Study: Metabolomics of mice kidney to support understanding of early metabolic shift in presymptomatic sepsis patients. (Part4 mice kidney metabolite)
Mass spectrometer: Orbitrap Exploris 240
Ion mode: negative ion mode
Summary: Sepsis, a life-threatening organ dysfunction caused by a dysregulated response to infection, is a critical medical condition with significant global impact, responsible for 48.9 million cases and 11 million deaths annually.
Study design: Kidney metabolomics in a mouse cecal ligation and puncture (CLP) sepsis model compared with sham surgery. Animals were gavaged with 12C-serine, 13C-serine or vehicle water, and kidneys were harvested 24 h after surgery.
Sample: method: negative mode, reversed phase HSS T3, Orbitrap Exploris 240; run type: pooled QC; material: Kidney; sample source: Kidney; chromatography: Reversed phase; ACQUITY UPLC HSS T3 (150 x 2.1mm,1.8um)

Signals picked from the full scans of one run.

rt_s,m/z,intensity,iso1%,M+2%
73,189.052,4.0e5,-,-
73,399.095,3.2e5,-,-
73,302.101,2.7e5,-,-
73,293.049,1.8e5,-,-
73,146.053,1.1e5,-,-
73,171.041,1.1e5,-,-
73,138.971,1.1e5,-,-
73,331.056,9.8e4,-,-
73,168.028,8.9e4,-,-
73,242.052,7.5e4,-,-
73,150.071,6.9e4,-,-
73,214.034,5.5e4,-,-
73,103.059,5.4e4,-,-
74,245.971,3.3e5,-,-
74,300.040,2.8e5,-,-
74,286.974,2.8e5,-,-
74,347.018,2.6e5,-,-
74,315.081,2.4e5,-,-
74,102.949,2.3e5,-,-
74,253.050,2.1e5,-,-
74,295.065,1.8e5,-,-
74,380.088,1.8e5,-,-
74,346.010,1.8e5,-,-
74,366.109,1.8e5,-,-
74,246.073,1.5e5,-,-
74,242.080,1.5e5,-,-
74,129.039,1.4e5,-,-
74,152.996,1.0e5,-,-
74,200.973,7.3e4,-,-
74,253.979,6.6e4,-,-
74,354.109,4.2e5,-,-
74,308.984,2.7e5,-,-
74,322.083,2.1e5,-,-
74,207.068,1.5e5,-,-
74,229.047,1.4e5,-,-
74,183.971,9.9e4,-,-
74,259.105,8.0e4,-,-
74,279.089,7.0e4,-,-
75,187.038,3.8e5,-,-
75,275.054,2.4e5,-,-
75,118.993,1.9e5,-,-
75,387.118,1.7e5,-,-
75,75.009,1.3e5,-,-
75,247.057,1.0e5,-,-
75,239.077,9.4e4,-,-
75,277.051,6.8e4,-,-
75,288.120,5.7e4,-,-
75,117.019,5.6e4,-,-
76,300.130,2.9e5,-,-
76,384.076,2.8e5,-,-
76,298.115,2.3e5,-,-
76,333.178,1.4e5,-,-
76,338.114,1.3e5,-,-
76,396.199,1.1e5,-,-
76,95.935,1.1e5,-,-
76,390.138,9.6e4,-,-
76,260.136,9.4e4,-,-
76,397.116,7.8e4,-,-
76,328.125,7.8e4,-,-
76,239.881,7.5e4,-,-
76,71.014,3.2e5,-,-
76,161.046,2.0e5,-,-
76,227.077,1.7e5,-,-
76,357.077,1.0e5,-,-
76,143.035,1.0e5,-,-
76,279.005,9.8e4,-,-
76,339.026,7.4e4,-,-
76,163.061,5.4e4,-,-
77,308.099,2.2e5,-,-
77,321.131,1.0e5,-,-
77,162.077,8.8e4,-,-
78,71.014,3.1e5,-,-
78,164.039,2.5e5,-,-
78,116.035,9.7e4,-,-
78,270.989,9.5e4,-,-
78,174.088,8.7e4,-,-
78,142.999,3.5e5,-,-
78,87.009,2.5e5,-,-
78,209.067,2.3e5,-,-
78,217.030,1.9e5,-,-
78,161.057,1.4e5,-,-
78,115.004,1.1e5,-,-
78,236.078,1.0e5,-,-
78,102.934,8.2e4,-,-
79,157.872,4.0e5,-,-
79,244.142,3.1e5,-,-
79,216.994,2.9e5,-,-
79,196.986,2.2e5,-,-
79,272.054,1.9e5,-,-
79,237.934,1.8e5,-,-
79,220.083,1.6e5,-,-
79,99.009,1.2e5,-,-
79,116.047,1.1e5,-,-
79,159.869,1.1e5,-,-
79,129.019,1.0e5,-,-
80,224.804,2.7e5,-,-
80,126.905,1.9e5,-,-
80,260.089,1.6e5,-,-
80,527.139,1.0e5,-,-
80,288.120,6.6e4,-,-
